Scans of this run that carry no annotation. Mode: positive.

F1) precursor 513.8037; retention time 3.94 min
mz=89.0589 int=54
mz=133.0856 int=100
mz=144.0782 int=73
mz=166.0912 int=35
mz=177.1122 int=58
mz=189.0450 int=21
mz=240.1082 int=29
mz=262.1286 int=19
mz=277.0919 int=28
mz=284.1392 int=23
mz=491.2553 int=41
mz=511.3038 int=25
mz=512.2693 int=21

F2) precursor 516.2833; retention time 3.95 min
mz=73.0285 int=4
mz=103.0402 int=10
mz=133.0857 int=23
mz=144.0782 int=7
mz=175.0989 int=5
mz=177.1108 int=10
mz=207.0545 int=5
mz=513.2677 int=13
mz=513.7785 int=19
mz=516.2787 int=100

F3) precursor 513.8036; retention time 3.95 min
mz=80.0551 int=14
mz=89.0609 int=65
mz=102.0677 int=20
mz=103.0405 int=65
mz=124.0831 int=14
mz=131.0682 int=14
mz=133.0860 int=100
mz=144.0743 int=17
mz=146.0959 int=16
mz=177.1105 int=35
mz=511.3114 int=37

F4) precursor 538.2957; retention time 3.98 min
mz=89.0602 int=2
mz=133.0852 int=7
mz=144.0775 int=2
mz=166.0927 int=3
mz=177.1122 int=4
mz=232.1291 int=2
mz=240.1100 int=2
mz=277.1015 int=1
mz=535.2877 int=12
mz=535.7892 int=10
mz=536.2889 int=6
mz=538.2952 int=100

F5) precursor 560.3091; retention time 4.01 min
mz=89.0596 int=1
mz=133.0839 int=4
mz=134.0899 int=1
mz=144.0767 int=2
mz=166.0885 int=2
mz=177.1115 int=2
mz=188.1058 int=1
mz=218.0974 int=1
mz=221.1407 int=1
mz=535.2833 int=1
mz=557.2977 int=11
mz=557.8000 int=7
mz=558.3051 int=2
mz=558.8075 int=1
mz=560.3089 int=100

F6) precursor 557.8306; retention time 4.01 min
mz=89.0596 int=71
mz=133.0848 int=100
mz=144.0768 int=30
mz=166.0866 int=27
mz=177.1110 int=51
mz=188.1032 int=21
mz=210.1181 int=20
mz=277.0910 int=27
mz=375.1980 int=14
mz=555.3132 int=12
mz=556.2782 int=25

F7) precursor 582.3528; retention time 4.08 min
mz=73.0296 int=6
mz=80.0555 int=19
mz=87.0457 int=10
mz=89.0605 int=65
mz=102.0679 int=29
mz=103.0366 int=6
mz=111.0729 int=8
mz=117.0875 int=6
mz=124.0795 int=29
mz=133.0859 int=100
mz=134.0889 int=6
mz=146.0941 int=13
mz=155.0989 int=13
mz=168.1044 int=6
mz=177.1124 int=33
mz=580.2721 int=5

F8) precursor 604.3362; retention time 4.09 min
mz=89.0598 int=6
mz=133.0850 int=6
mz=144.0768 int=5
mz=166.0916 int=3
mz=177.1106 int=3
mz=188.1031 int=1
mz=218.0944 int=1
mz=221.1366 int=1
mz=601.3262 int=8
mz=601.8342 int=5
mz=602.3322 int=3
mz=602.8356 int=1
mz=604.3345 int=100

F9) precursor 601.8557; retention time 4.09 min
mz=89.0607 int=53
mz=102.0672 int=26
mz=103.0396 int=26
mz=117.0904 int=19
mz=124.0828 int=45
mz=133.0850 int=100
mz=166.0897 int=57
mz=177.1089 int=44
mz=188.1027 int=33
mz=221.1415 int=40
mz=598.3298 int=32
mz=600.2974 int=55

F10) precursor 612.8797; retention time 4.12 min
mz=89.0607 int=15
mz=133.0862 int=33
mz=144.0775 int=7
mz=166.0908 int=9
mz=177.1117 int=15
mz=582.3212 int=7
mz=610.3412 int=4
mz=611.3253 int=100

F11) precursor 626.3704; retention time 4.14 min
mz=89.0595 int=7
mz=102.0689 int=5
mz=124.0813 int=6
mz=133.0859 int=19
mz=177.1126 int=7
mz=541.0067 int=11
mz=559.0197 int=4
mz=622.0334 int=6
mz=623.0310 int=100
mz=624.0339 int=24

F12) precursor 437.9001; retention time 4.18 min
mz=89.0606 int=13
mz=102.0690 int=5
mz=124.0782 int=9
mz=133.0865 int=12
mz=146.0386 int=5
mz=168.0585 int=9
mz=177.1043 int=9
mz=196.0849 int=6
mz=246.2218 int=7
mz=274.2156 int=100
mz=275.2209 int=23
mz=292.2232 int=13
mz=436.2696 int=8

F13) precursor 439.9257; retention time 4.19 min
mz=89.0610 int=9
mz=133.0834 int=8
mz=159.0514 int=4
mz=177.1069 int=5
mz=274.2159 int=59
mz=275.2202 int=14
mz=292.2262 int=10
mz=293.2246 int=4
mz=437.2457 int=4
mz=438.2856 int=100

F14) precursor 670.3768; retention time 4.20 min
mz=87.0445 int=5
mz=89.0609 int=21
mz=90.0618 int=6
mz=102.0682 int=8
mz=103.0396 int=9
mz=124.0793 int=13
mz=133.0855 int=40
mz=134.0903 int=5
mz=146.0922 int=5
mz=155.0994 int=5
mz=177.1114 int=22
mz=178.1172 int=6
mz=622.0250 int=6
mz=667.3662 int=8
mz=667.8685 int=6
mz=668.3498 int=6
mz=670.3731 int=100

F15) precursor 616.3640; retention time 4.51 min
mz=80.0563 int=11
mz=89.0602 int=24
mz=102.0641 int=11
mz=103.0398 int=50
mz=133.0842 int=35
mz=177.1129 int=16
mz=331.9439 int=12
mz=333.9522 int=14
mz=393.9665 int=32
mz=413.9769 int=16
mz=415.9640 int=15
mz=455.9861 int=17
mz=475.9897 int=21
mz=477.9877 int=61
mz=540.0074 int=100
mz=558.0181 int=41

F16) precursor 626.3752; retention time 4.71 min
mz=89.0604 int=5
mz=133.0841 int=10
mz=177.1129 int=6
mz=541.0099 int=13
mz=559.0222 int=5
mz=623.0306 int=100
mz=624.0357 int=30

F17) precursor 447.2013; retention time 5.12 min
mz=105.0686 int=5
mz=133.0646 int=100
mz=134.0677 int=13
mz=337.0208 int=23
mz=393.0826 int=25
mz=394.0849 int=5

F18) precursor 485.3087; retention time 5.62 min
mz=482.2854 int=5
mz=483.2941 int=17
mz=485.3077 int=100

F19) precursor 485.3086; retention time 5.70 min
mz=483.2899 int=20
mz=485.3068 int=100

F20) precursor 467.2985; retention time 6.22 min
mz=305.2429 int=5
mz=369.1972 int=7
mz=419.1801 int=4
mz=464.2693 int=5
mz=465.2798 int=17
mz=467.2980 int=100

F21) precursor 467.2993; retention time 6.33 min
mz=355.2097 int=4
mz=465.2811 int=16
mz=467.2990 int=100

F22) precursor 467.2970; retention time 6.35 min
mz=465.1849 int=7
mz=465.2801 int=34
mz=467.2986 int=100

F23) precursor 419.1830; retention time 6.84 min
mz=141.0881 int=4
mz=146.9804 int=12
mz=203.0439 int=8
mz=221.0531 int=9
mz=285.1067 int=7
mz=321.1453 int=14
mz=419.1830 int=100

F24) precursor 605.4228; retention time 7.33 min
mz=373.2261 int=5
mz=605.4214 int=100

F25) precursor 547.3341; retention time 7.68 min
mz=263.0493 int=4
mz=319.1087 int=24
mz=320.1129 int=5
mz=375.1720 int=100
mz=376.1779 int=23
mz=377.1800 int=4
mz=393.1765 int=4
mz=431.2347 int=42
mz=432.2396 int=6
mz=487.3014 int=14
mz=488.2959 int=6
mz=509.2775 int=30
mz=510.2808 int=7

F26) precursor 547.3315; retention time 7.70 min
mz=263.0480 int=7
mz=319.1088 int=42
mz=320.1015 int=5
mz=375.1714 int=100
mz=376.1751 int=24
mz=431.2368 int=36
mz=432.2366 int=12
mz=487.2969 int=13
mz=488.2973 int=4
mz=509.2801 int=26
mz=510.2854 int=6
mz=545.3719 int=6

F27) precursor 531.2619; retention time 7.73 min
mz=375.1739 int=10
mz=432.2371 int=7
mz=531.2632 int=100

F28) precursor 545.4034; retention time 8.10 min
mz=528.4846 int=4
mz=545.4008 int=100

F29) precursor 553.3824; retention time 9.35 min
mz=284.8160 int=4
mz=550.6263 int=57
mz=551.6298 int=30
mz=553.3832 int=100

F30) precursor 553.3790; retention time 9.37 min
mz=550.6276 int=61
mz=551.6332 int=29
mz=553.3806 int=100

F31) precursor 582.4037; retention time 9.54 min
mz=582.4019 int=100
mz=582.4816 int=4
mz=582.9031 int=75

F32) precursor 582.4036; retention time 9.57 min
mz=582.4043 int=100

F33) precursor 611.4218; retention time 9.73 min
mz=611.4222 int=100

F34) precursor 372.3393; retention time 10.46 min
mz=217.1584 int=24
mz=218.1603 int=5
mz=233.1898 int=100
mz=234.1941 int=16

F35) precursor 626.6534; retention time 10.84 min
mz=190.9008 int=15
mz=291.9352 int=4
mz=395.9647 int=6
mz=476.9917 int=7
mz=477.9846 int=6
mz=478.9936 int=6
mz=541.0114 int=12
mz=542.0076 int=6
mz=559.0281 int=4
mz=622.0366 int=7
mz=623.0331 int=100
mz=624.0331 int=63
mz=625.0311 int=7

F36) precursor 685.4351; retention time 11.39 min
mz=685.4348 int=100

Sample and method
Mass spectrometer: impact
Method: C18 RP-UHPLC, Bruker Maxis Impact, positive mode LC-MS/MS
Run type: blank
